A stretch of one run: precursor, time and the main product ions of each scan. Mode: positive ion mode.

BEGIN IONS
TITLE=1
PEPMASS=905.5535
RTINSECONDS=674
285.1120 13
303.1227 10
331.1186 13
349.1306 34
423.2068 10
842.5715 12
844.5746 10
845.5397 17
846.5625 11
847.5516 11
901.5942 17
902.5958 87
903.5959 54
905.5580 100
END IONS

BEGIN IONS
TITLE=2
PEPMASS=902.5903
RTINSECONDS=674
285.1071 10
303.1238 14
321.1338 13
331.1234 15
349.1288 24
406.1897 14
423.2055 8
785.5150 10
839.5700 12
842.5817 10
845.5328 14
899.5959 42
900.5963 45
902.5969 100
END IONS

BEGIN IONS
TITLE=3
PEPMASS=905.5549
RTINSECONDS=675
303.1254 17
321.1317 20
331.1193 11
349.1306 61
350.1341 12
406.1847 20
730.4511 12
842.5794 16
843.5797 13
845.5426 22
847.5512 13
902.5961 57
903.6016 47
905.5616 100
END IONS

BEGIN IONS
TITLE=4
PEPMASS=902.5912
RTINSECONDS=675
287.1288 9
303.1252 16
321.1360 9
331.1161 14
349.1304 34
388.1772 10
839.5781 11
840.5723 11
842.5746 17
845.5417 16
846.5549 10
899.6003 46
900.5944 63
902.5964 100
END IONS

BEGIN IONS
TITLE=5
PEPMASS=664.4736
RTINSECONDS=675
234.1497 12
278.1404 29
334.1994 11
366.3094 12
380.2074 16
381.2148 11
396.2358 17
440.2256 12
492.3246 11
552.3538 31
553.3515 19
661.4866 12
662.4720 12
664.4781 100
END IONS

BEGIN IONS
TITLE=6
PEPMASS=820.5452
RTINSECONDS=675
184.0749 24
192.0677 12
323.1125 13
324.1145 15
374.1932 15
420.2013 18
421.1978 14
587.3565 15
761.5344 13
762.5436 17
816.5577 17
817.5645 24
818.5563 19
820.5507 100
END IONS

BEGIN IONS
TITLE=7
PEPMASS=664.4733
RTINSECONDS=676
115.0869 8
260.1230 8
262.1472 10
278.1413 11
311.2941 7
380.2085 12
394.2199 12
395.3228 9
440.2277 14
508.3668 10
553.3501 14
661.4632 8
662.4766 8
664.4775 100
END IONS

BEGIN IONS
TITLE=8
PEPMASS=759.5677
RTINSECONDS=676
184.0734 21
242.1271 5
406.3323 8
420.3472 10
535.3278 12
587.3580 8
644.4128 5
645.3942 5
647.4420 23
648.4549 8
652.4008 6
756.5228 8
757.5452 70
759.5702 100
END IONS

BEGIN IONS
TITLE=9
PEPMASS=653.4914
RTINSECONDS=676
115.0850 10
159.0863 5
184.0703 5
205.1255 5
223.0996 5
279.0976 11
297.0989 7
298.1029 6
371.2388 11
442.9403 5
540.9944 5
651.4144 5
651.5596 37
653.4928 100
END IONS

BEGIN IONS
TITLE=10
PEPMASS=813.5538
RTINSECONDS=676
184.0740 10
277.1531 11
316.1616 10
334.1689 8
365.1352 7
542.4124 8
601.4253 8
701.4352 9
753.5311 13
753.5763 8
756.5450 8
757.5461 9
811.5729 12
813.5582 100
END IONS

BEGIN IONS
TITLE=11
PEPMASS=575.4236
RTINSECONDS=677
125.0963 6
237.1489 6
295.1876 11
465.2756 4
533.3771 6
572.4163 6
572.4659 7
573.4382 7
575.4277 100
END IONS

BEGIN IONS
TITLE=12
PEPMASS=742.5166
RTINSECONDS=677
149.0480 10
281.0554 13
293.1009 12
299.0616 16
300.0643 13
355.0647 13
359.0232 8
406.3247 10
429.0911 24
503.1038 13
612.3765 11
630.3983 22
631.4082 10
742.5216 100
END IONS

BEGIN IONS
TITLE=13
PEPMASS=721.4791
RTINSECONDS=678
193.0858 8
221.0818 22
239.0919 8
258.1511 10
265.0760 8
267.0862 25
268.0875 9
279.1555 9
335.2209 8
348.1454 10
607.3429 10
661.4647 9
719.4694 74
721.4827 100
END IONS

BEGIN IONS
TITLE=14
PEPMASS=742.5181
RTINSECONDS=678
149.0469 10
184.0735 12
299.0579 8
362.3435 7
406.3334 19
500.2611 11
502.2640 6
518.2711 8
630.3936 19
631.3936 10
738.4956 6
739.4135 6
740.5558 6
742.5227 100
END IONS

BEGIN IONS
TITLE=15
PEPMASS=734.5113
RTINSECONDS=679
163.1160 10
190.1234 5
258.1548 5
271.0831 6
271.1437 6
376.1723 6
381.2125 6
409.1882 6
492.3293 18
521.3149 7
622.3857 9
674.4818 6
731.5430 6
734.5156 100
END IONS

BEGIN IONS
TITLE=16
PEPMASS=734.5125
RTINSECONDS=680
153.0582 8
163.1133 10
164.1184 8
168.0798 8
181.0502 12
184.0730 10
271.0851 7
330.1774 10
348.1828 11
492.3274 11
622.3953 21
678.4410 9
732.4354 7
734.5179 100
END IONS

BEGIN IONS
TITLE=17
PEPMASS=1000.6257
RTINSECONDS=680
380.1812 6
404.1934 15
404.2197 8
408.1896 6
427.1975 6
444.2006 15
445.2063 7
824.5414 7
940.6108 22
941.6242 17
942.6428 6
997.6917 6
998.6644 8
1000.6371 100
END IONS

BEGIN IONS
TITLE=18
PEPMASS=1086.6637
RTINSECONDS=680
414.2317 9
424.2079 13
430.2270 13
471.2326 12
481.2566 9
484.2762 8
489.2274 8
530.2289 8
1026.6455 19
1027.6580 28
1029.6648 9
1083.7129 19
1084.6921 9
1086.6753 100
END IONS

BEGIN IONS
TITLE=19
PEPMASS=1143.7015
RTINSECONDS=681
354.2227 8
563.2292 6
619.2814 5
620.2737 5
675.3457 10
676.3442 12
731.4258 11
787.4790 6
789.4975 10
1138.7460 7
1139.7482 12
1141.6980 6
1141.7919 7
1143.7109 100
END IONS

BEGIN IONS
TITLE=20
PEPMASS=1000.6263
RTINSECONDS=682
352.1919 4
370.2024 4
380.1826 4
398.1974 7
408.1834 4
416.2054 6
426.1924 10
444.1998 16
462.2027 4
940.6088 16
941.6339 12
942.6281 8
998.6869 5
1000.6328 100
END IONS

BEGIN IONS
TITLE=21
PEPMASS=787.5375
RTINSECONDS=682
107.0458 5
184.0769 4
259.1456 6
277.1498 5
305.1480 18
379.2336 6
417.2743 5
498.3501 5
593.4205 9
616.4086 5
705.6214 4
727.5215 28
728.5170 13
787.5422 100
END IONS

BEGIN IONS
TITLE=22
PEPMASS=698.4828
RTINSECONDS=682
267.0857 16
376.1741 10
432.2166 11
459.3192 17
460.3237 17
589.3763 25
590.3848 11
639.4865 8
692.5468 8
695.5048 9
695.5552 9
696.0072 22
696.5103 12
698.4890 100
END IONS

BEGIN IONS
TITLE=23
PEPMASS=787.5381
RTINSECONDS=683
184.0757 13
292.2119 7
305.1527 24
306.1554 7
337.1036 10
361.2153 15
362.2105 13
441.2694 10
615.3853 12
661.4433 9
705.5358 18
727.5221 30
728.5269 12
787.5427 100
END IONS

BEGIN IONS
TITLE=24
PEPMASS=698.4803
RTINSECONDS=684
173.1633 11
227.1319 8
378.3158 8
432.2291 9
459.3221 7
487.3231 9
505.3248 9
589.3852 22
590.3774 13
691.1453 7
696.0132 12
696.5156 9
696.9401 8
698.4866 100
END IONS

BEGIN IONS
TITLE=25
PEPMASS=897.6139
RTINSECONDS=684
342.1622 20
346.1673 15
364.1766 18
375.1964 24
388.1674 16
421.1971 14
421.2549 14
463.3148 14
549.3452 15
733.4819 15
788.4652 16
841.5683 15
842.5655 25
897.6205 100
END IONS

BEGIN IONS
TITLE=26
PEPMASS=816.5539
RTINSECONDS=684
259.0976 13
277.1071 15
283.1196 10
287.0925 14
305.1020 24
323.1131 33
362.1622 15
644.4116 9
756.5397 21
757.5360 10
759.5002 19
760.5038 9
814.5493 13
816.5584 100
END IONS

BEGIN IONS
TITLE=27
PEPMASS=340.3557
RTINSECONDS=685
55.9088 3
102.0925 6
121.1047 3
163.0408 3
186.1904 3
256.2902 2
338.1061 4
338.1976 2
338.3465 7
340.3579 100
END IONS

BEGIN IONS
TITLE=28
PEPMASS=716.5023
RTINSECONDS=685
151.0713 8
195.1021 8
249.0836 8
266.1451 7
280.0837 7
335.2197 49
336.2225 21
391.2802 16
463.3062 18
519.3630 13
544.3590 15
656.4830 9
714.5162 10
716.5112 100
END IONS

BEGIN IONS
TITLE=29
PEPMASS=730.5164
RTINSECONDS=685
207.1025 28
233.0805 23
235.0969 33
251.0918 25
279.0865 88
280.0873 18
297.0956 21
561.3392 41
621.3596 58
622.3690 16
673.4648 52
674.4632 18
728.5092 34
730.5212 100
END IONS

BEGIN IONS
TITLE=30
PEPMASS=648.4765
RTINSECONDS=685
188.1071 12
190.1213 24
258.1498 13
268.1371 10
286.1439 22
297.0951 10
304.1578 25
332.2206 9
378.2278 21
379.2350 12
406.2292 12
518.3508 10
645.4522 12
648.4828 100
END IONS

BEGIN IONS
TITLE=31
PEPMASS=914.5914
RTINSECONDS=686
314.1731 4
326.1735 4
332.1854 5
354.1701 4
372.1762 7
378.1889 4
400.1753 7
418.1855 15
742.4410 3
798.5068 3
854.5712 16
855.5779 8
856.5911 6
914.5924 100
END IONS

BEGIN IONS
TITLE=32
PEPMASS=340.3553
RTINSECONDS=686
102.0904 6
130.1300 3
172.1723 5
228.2344 3
256.2591 3
284.2950 2
321.3173 2
337.1115 2
338.1088 4
338.2646 4
338.3397 8
340.3583 100
END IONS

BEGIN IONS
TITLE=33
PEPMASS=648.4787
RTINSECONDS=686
190.1238 23
244.1294 7
245.1181 10
258.1522 7
279.0883 10
286.1420 31
304.1508 12
322.1663 9
378.2295 20
379.2362 10
406.2233 9
519.3428 7
645.4867 9
648.4794 100
END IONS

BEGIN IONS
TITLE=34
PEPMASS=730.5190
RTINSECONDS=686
207.1015 27
233.0813 16
235.0967 27
261.0757 29
279.0870 100
297.0972 35
561.3373 53
617.4007 23
618.3955 23
621.3577 33
673.4637 67
674.4634 29
728.5111 16
730.5211 85
END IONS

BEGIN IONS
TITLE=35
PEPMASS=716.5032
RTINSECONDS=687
151.0730 12
279.1555 16
294.1229 15
325.2784 9
335.2176 39
336.2227 20
353.1500 11
391.2839 26
431.2476 10
432.2226 11
433.2238 11
540.3432 11
713.5418 20
716.5062 100
END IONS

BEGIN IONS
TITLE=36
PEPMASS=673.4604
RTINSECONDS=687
121.0280 7
233.0743 5
288.2165 7
337.0850 12
363.3028 7
404.2359 10
449.2098 13
449.2661 5
450.2142 8
561.3408 14
562.3278 8
562.3600 12
671.4874 8
673.4625 100
END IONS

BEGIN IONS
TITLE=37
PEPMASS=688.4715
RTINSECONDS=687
214.1601 8
243.1780 8
301.2171 7
362.1957 7
391.2650 8
464.2236 31
575.3643 7
576.3455 38
577.3462 8
685.3840 9
685.4327 9
685.5187 7
686.4458 13
688.4759 100
END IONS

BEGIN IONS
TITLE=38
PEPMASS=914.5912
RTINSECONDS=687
332.1844 4
354.1675 5
360.1801 6
372.1772 4
378.1888 8
400.1756 7
418.1880 11
684.4343 4
742.4509 4
794.5561 4
854.5736 12
855.5869 9
856.5855 9
914.5948 100
END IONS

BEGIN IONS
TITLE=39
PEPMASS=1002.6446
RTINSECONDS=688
404.2057 11
407.1695 11
416.2085 12
444.1990 11
445.1982 11
462.2096 10
464.2421 10
889.5131 9
940.6132 15
941.6252 15
942.6306 17
999.6689 9
1000.6332 78
1002.6513 100
END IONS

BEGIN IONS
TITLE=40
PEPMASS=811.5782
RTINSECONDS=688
184.0783 32
287.0863 39
293.1705 62
366.1960 42
430.2940 42
463.3034 36
489.2939 33
519.3720 33
699.4559 38
702.4347 35
754.5115 50
756.5415 51
808.5434 37
811.5867 100
END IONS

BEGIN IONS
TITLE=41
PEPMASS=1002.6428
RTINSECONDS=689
340.1911 8
358.2014 7
398.1965 7
422.2101 7
444.1942 6
446.2232 5
464.2217 6
941.6379 8
942.6320 9
943.6238 5
998.6807 6
999.6691 6
1000.6288 38
1002.6490 100
END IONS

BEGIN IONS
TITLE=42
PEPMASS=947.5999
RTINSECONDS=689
361.1382 10
377.1342 8
379.1819 9
421.1543 8
775.4500 19
832.5049 10
835.4986 8
887.5816 24
888.5676 14
943.6202 14
944.2858 8
944.6330 37
945.6354 28
947.6021 100
END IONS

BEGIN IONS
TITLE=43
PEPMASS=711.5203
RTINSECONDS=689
161.0941 23
207.1001 55
233.0805 81
235.0973 26
239.0906 38
251.0878 26
261.0759 25
279.0881 98
297.0959 24
353.1596 100
354.1617 30
409.2216 42
595.4250 25
707.5275 54
END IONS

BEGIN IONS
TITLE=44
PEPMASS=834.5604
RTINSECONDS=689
260.1657 12
295.1177 12
334.1632 27
335.1669 16
468.2954 9
576.3589 9
659.4299 9
770.5574 9
771.5493 15
811.6095 9
830.5735 64
831.5765 100
832.5808 40
834.5504 48
END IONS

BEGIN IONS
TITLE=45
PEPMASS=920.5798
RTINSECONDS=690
303.1205 12
310.1744 6
314.1764 12
321.1345 13
342.1678 7
360.1803 18
378.1926 12
379.1924 10
856.5906 15
857.5914 13
916.6109 95
917.6137 100
918.6179 32
920.5821 31
END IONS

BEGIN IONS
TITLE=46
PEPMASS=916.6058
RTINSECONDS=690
314.1720 7
321.1347 6
332.1860 7
342.1713 5
360.1793 7
378.1901 13
379.2028 5
418.1840 6
854.5702 7
856.5895 15
857.5913 5
912.6397 6
914.5934 63
916.6117 100
END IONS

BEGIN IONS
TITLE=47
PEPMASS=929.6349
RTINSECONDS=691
122.0959 6
217.1038 10
349.1759 7
350.1572 7
367.1853 7
687.4552 6
735.5106 7
809.6002 10
847.6340 12
869.6184 19
870.6260 8
871.6182 9
925.6578 7
929.6429 100
END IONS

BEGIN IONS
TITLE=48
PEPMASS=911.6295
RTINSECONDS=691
332.1882 25
354.1647 30
360.1783 38
372.1776 22
378.1922 47
400.1758 41
418.1861 32
572.3889 20
854.5673 38
855.5786 33
856.5909 60
857.5916 21
909.6186 24
911.6315 100
END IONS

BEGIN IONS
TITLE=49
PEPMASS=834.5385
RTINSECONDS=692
277.1075 44
288.1581 14
295.1178 76
296.1229 10
297.1321 11
334.1654 14
658.4280 9
661.3940 11
770.5505 12
771.5555 11
830.5739 92
831.5745 100
832.5788 49
834.5409 63
END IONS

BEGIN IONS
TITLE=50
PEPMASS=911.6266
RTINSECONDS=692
314.1739 30
332.1827 35
360.1854 35
372.1801 27
376.1779 29
378.1909 46
400.1787 33
415.2209 33
418.1882 32
854.5707 34
855.5901 35
856.5895 47
909.6460 30
911.6292 100
END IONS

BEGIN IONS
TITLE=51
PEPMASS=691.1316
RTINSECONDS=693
116.0857 6
161.1154 6
228.0226 8
373.0910 7
465.2462 12
553.4032 9
576.3802 7
577.3690 15
578.3634 14
688.1669 10
688.4873 9
688.9291 6
689.4948 100
691.1332 27
END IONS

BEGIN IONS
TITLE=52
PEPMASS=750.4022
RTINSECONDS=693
653.3162 1
693.3512 3
694.3544 2
695.3489 1
709.3820 100
710.3845 40
711.3819 40
712.3830 17
713.3851 3
750.4067 1
END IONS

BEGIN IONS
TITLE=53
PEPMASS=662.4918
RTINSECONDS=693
308.1811 3
337.1613 7
338.1826 3
420.3073 14
421.3031 6
438.2488 3
448.3091 5
467.3394 3
495.2613 3
550.3701 22
551.3690 5
659.5090 4
660.5282 3
662.4963 100
END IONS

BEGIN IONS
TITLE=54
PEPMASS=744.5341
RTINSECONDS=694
251.0908 8
295.0793 3
362.3417 3
406.3348 3
520.2866 5
572.3900 3
632.4073 6
684.5145 3
687.4775 3
693.3534 3
709.3796 100
710.3854 3
742.5217 12
744.5372 47
END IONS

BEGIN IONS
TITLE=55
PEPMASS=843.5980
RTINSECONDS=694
193.1302 10
217.1050 12
277.1574 7
323.1600 19
436.3015 7
519.4028 7
560.3196 7
649.4753 8
672.4630 7
761.6010 8
783.5811 24
784.5886 22
785.5914 7
843.6059 100
END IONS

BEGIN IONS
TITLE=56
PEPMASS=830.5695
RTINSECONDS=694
277.1086 9
288.1604 9
295.1193 15
306.1717 8
334.1667 24
352.1765 5
374.1617 6
656.4092 7
658.4286 8
768.5414 12
770.5567 17
771.5558 7
828.5618 42
830.5770 100
END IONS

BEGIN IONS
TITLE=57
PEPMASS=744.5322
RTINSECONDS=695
122.0969 4
308.1493 4
460.2637 4
461.2806 4
518.2740 4
520.2855 5
630.4025 10
631.4116 5
632.4120 11
633.4225 9
693.3453 6
709.3828 100
742.5223 37
744.5405 80
END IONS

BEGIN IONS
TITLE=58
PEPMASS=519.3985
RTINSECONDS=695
237.1462 14
238.1458 3
298.3535 3
321.0933 3
477.3583 3
517.3692 8
519.4036 100
END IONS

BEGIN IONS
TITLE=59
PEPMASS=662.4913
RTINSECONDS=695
277.1139 6
313.1339 7
326.1258 6
337.1599 7
420.3087 15
421.3077 11
438.2477 12
438.3074 7
550.3712 36
551.3740 10
601.4520 6
659.4603 7
660.4750 7
662.4955 100
END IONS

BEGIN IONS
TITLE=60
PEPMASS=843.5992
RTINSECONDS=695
193.1334 14
217.1083 9
306.1346 8
323.1628 27
538.3508 9
649.4687 9
650.4849 10
671.4522 8
761.6038 9
782.5443 8
783.5845 35
784.5829 17
785.5845 8
843.6068 100
END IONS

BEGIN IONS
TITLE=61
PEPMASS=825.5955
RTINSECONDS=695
260.1657 33
270.1491 31
288.1582 64
306.1712 55
332.1525 31
334.1674 87
352.1783 69
374.1630 34
658.4304 39
768.5445 62
769.5402 31
770.5538 100
771.5635 32
825.5961 75
END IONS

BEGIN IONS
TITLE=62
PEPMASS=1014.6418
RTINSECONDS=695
371.2100 8
398.1970 13
399.2074 6
416.2102 16
417.2136 9
434.2245 6
647.4377 9
895.6099 7
954.6259 13
955.6407 7
956.6288 6
1011.6934 11
1012.6902 10
1014.6520 100
END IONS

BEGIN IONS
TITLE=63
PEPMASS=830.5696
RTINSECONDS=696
277.1099 5
288.1609 8
295.1179 12
306.1673 6
316.1544 6
334.1653 20
352.1759 6
658.4271 10
718.4507 5
768.5370 5
770.5542 23
771.5564 11
828.5601 20
830.5760 100
END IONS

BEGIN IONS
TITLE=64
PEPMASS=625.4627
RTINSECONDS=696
161.0598 19
163.0756 53
181.0511 55
207.0660 29
213.0772 26
235.0615 38
253.0717 94
254.0785 21
309.1341 100
310.1368 17
327.1439 45
383.2063 27
384.2104 21
455.3372 25
END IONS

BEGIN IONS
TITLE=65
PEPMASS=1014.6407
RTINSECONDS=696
370.2054 9
380.1904 12
398.1959 12
399.1940 6
416.2103 13
417.2091 8
710.4346 6
842.5063 6
873.6641 6
875.6659 6
954.6237 10
955.6565 9
1011.6881 6
1014.6488 100
END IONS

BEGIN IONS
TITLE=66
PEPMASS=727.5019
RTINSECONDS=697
205.0869 24
233.0796 23
251.0915 92
269.1022 40
294.1332 85
381.2269 29
382.2272 18
391.2807 36
477.3177 48
512.3693 23
554.3896 20
725.0225 19
725.5394 28
727.5087 100
END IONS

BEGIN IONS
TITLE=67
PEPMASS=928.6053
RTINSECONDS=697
326.1750 11
344.1844 6
372.1801 14
373.1824 4
390.1937 12
391.1900 6
696.4506 7
847.6116 4
868.5908 9
869.6044 11
870.6137 9
925.6527 5
926.6528 6
928.6111 100
END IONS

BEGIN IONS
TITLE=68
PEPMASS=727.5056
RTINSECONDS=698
205.0877 23
233.0812 21
251.0927 100
252.0957 17
269.1003 53
294.1327 34
295.1394 15
381.2281 23
382.2263 21
477.3202 21
553.3753 11
666.5291 17
667.5203 13
727.5068 65
END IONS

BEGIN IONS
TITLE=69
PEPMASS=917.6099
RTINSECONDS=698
251.1011 21
332.1845 22
333.1873 25
342.1677 26
358.1670 21
360.1820 22
378.1919 25
416.2195 24
747.5031 42
855.5955 22
860.5836 22
914.5944 43
915.6160 100
917.6189 100
END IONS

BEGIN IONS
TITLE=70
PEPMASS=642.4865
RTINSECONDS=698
135.0807 21
167.0712 22
181.0502 26
207.0656 19
213.0758 75
231.0845 16
253.0716 34
347.1751 15
423.1985 28
439.2709 33
441.2924 16
455.3372 39
495.3390 18
535.3256 100
END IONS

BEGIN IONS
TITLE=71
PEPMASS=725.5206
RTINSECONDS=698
205.0863 17
251.0928 100
252.0973 16
253.0934 15
269.1031 68
271.1145 15
294.1352 16
381.2258 45
382.2207 37
442.2840 17
493.3477 17
553.3715 23
666.5293 47
667.5251 22
END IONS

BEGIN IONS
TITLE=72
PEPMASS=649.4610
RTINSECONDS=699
167.0705 4
195.0664 7
213.0782 25
214.0798 5
423.1994 5
477.3190 9
535.3263 12
536.3292 5
537.3388 9
538.3412 4
589.4429 11
590.4500 4
647.4518 60
649.4670 100
END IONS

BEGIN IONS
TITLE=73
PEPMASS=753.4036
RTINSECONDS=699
653.3208 1
693.3493 5
694.3552 3
695.3514 3
696.3523 2
709.3837 100
710.3864 57
711.3834 81
712.3846 35
713.3860 7
714.3889 1
749.5124 4
750.5131 2
END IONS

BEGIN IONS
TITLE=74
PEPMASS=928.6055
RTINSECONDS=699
321.1837 3
326.1766 8
344.1866 10
345.1903 3
354.1732 3
355.1715 3
372.1816 10
390.1939 13
391.1929 3
756.4670 4
868.5954 8
869.6036 7
870.6072 3
928.6146 100
END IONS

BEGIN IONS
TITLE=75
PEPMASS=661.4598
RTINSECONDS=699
171.0633 4
251.0924 7
269.1074 13
306.1365 5
308.1507 8
382.2258 6
477.3197 6
478.3425 4
489.3217 13
507.3231 6
549.3398 15
658.5023 7
659.4926 13
661.4662 100
END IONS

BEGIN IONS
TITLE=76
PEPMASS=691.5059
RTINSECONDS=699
115.0875 6
184.0721 5
324.2086 6
373.3237 6
383.2098 5
412.2704 4
521.4028 6
560.3244 5
688.4849 6
689.5038 10
689.5778 7
691.5110 100
END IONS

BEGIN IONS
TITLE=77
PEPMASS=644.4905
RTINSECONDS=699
149.0581 27
167.0705 23
195.0653 29
213.0770 91
343.2104 24
391.2816 29
423.1993 64
455.3375 29
477.3219 35
535.3239 100
536.3298 23
537.3394 26
589.4485 23
644.4898 74
END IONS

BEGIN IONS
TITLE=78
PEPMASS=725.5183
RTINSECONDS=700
223.0995 13
233.0807 17
250.1433 25
251.0923 71
269.1034 100
270.1032 23
293.1726 12
308.1472 21
381.2266 48
382.2245 18
493.3525 23
536.3975 12
553.3766 18
666.5305 24
END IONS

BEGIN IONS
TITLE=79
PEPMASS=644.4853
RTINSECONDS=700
167.0701 15
193.0491 21
195.0627 19
211.0596 22
212.0662 15
213.0783 24
391.2781 26
423.1981 25
475.3048 15
535.3223 100
536.3245 15
537.3437 14
591.3900 15
644.4848 23
END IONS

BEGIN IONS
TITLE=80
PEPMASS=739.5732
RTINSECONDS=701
216.1369 21
233.0817 31
251.0906 49
262.1428 28
269.1021 100
308.1497 73
381.2296 31
460.2659 18
553.3746 30
572.3924 46
630.4012 21
632.4112 28
684.5155 59
739.5669 19
END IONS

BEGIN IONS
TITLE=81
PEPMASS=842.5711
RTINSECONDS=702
122.0946 6
282.1467 6
300.1585 8
301.1605 4
318.1703 11
328.1529 6
346.1660 22
347.1693 6
364.1737 9
670.4299 7
671.4312 5
782.5538 16
783.5551 7
842.5734 100
END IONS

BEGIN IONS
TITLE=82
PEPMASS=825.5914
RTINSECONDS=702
286.1446 13
288.1606 12
314.1329 16
316.1565 10
334.1635 13
350.1567 17
352.1768 13
389.2027 13
477.3170 52
478.3189 18
486.3550 22
572.3845 10
768.5460 17
825.5938 100
END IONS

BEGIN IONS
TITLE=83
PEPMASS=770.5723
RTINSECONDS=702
207.1009 22
211.0605 27
217.0860 23
245.0879 26
263.0956 28
307.0794 47
437.2112 23
533.2732 50
551.2802 33
663.4030 100
664.4126 29
767.6187 24
768.5810 30
770.5811 92
END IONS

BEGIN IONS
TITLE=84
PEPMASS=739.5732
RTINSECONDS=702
244.1350 33
251.0921 48
262.1447 27
269.1008 80
290.1382 40
306.1357 42
308.1493 82
381.2264 38
570.3751 39
572.3861 100
630.3946 40
632.4133 52
684.5158 63
739.5632 35
END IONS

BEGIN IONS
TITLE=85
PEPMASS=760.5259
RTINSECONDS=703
346.1636 13
364.1716 11
420.3429 16
476.3107 9
630.4080 10
645.4384 26
648.4084 19
702.5197 12
756.5134 9
757.4857 14
757.5688 44
758.2103 11
758.5645 33
760.5356 100
END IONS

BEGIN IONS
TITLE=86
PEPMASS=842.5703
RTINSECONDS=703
254.1544 3
282.1483 3
300.1594 9
318.1689 10
328.1543 8
346.1651 24
347.1684 5
364.1745 8
670.4247 7
722.5306 3
730.4473 6
782.5500 12
783.5555 6
842.5743 100
END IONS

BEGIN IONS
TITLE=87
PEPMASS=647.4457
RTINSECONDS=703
211.0603 13
251.0541 2
363.1763 9
364.1825 4
423.1985 6
474.2967 3
475.3012 11
476.3065 5
535.3228 11
536.3252 4
537.3346 3
587.4242 4
645.5104 3
647.4482 100
END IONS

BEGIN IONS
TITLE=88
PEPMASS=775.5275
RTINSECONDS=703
421.1536 3
495.2873 3
533.2679 4
551.2814 7
552.2853 5
590.3361 2
645.3942 4
646.4074 2
663.4085 18
664.4089 9
665.4182 3
701.4529 4
772.5906 2
775.5320 100
END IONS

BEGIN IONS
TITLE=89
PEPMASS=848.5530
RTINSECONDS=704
263.1244 13
283.1455 11
291.1208 21
309.1323 21
346.1634 12
348.1672 25
390.1941 13
732.4432 12
784.5667 26
787.5262 31
844.5793 100
845.5778 67
846.5815 34
848.5624 85
END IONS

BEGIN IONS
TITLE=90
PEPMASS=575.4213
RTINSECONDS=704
172.1169 16
197.1405 19
267.1573 17
295.1853 42
296.1851 31
323.2930 18
517.4128 15
535.2457 40
537.2333 19
572.4684 23
573.3702 28
573.4161 41
573.4663 45
575.4239 100
END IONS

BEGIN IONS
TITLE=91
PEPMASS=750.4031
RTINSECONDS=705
205.0870 8
233.0816 4
251.0923 39
252.0955 6
269.1026 4
687.4798 4
693.3463 4
709.3814 100
710.3842 46
711.3801 53
712.3822 20
746.5436 4
747.5021 55
748.5086 31
END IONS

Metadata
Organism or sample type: Tunicata
Mass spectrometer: Bruker Maxis qTOF
Preparation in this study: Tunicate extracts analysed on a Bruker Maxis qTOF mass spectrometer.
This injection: setting: South Africa marine collection; method: Bruker Maxis qTOF; material: tunicate extract
Study: South African Tunicate Collection
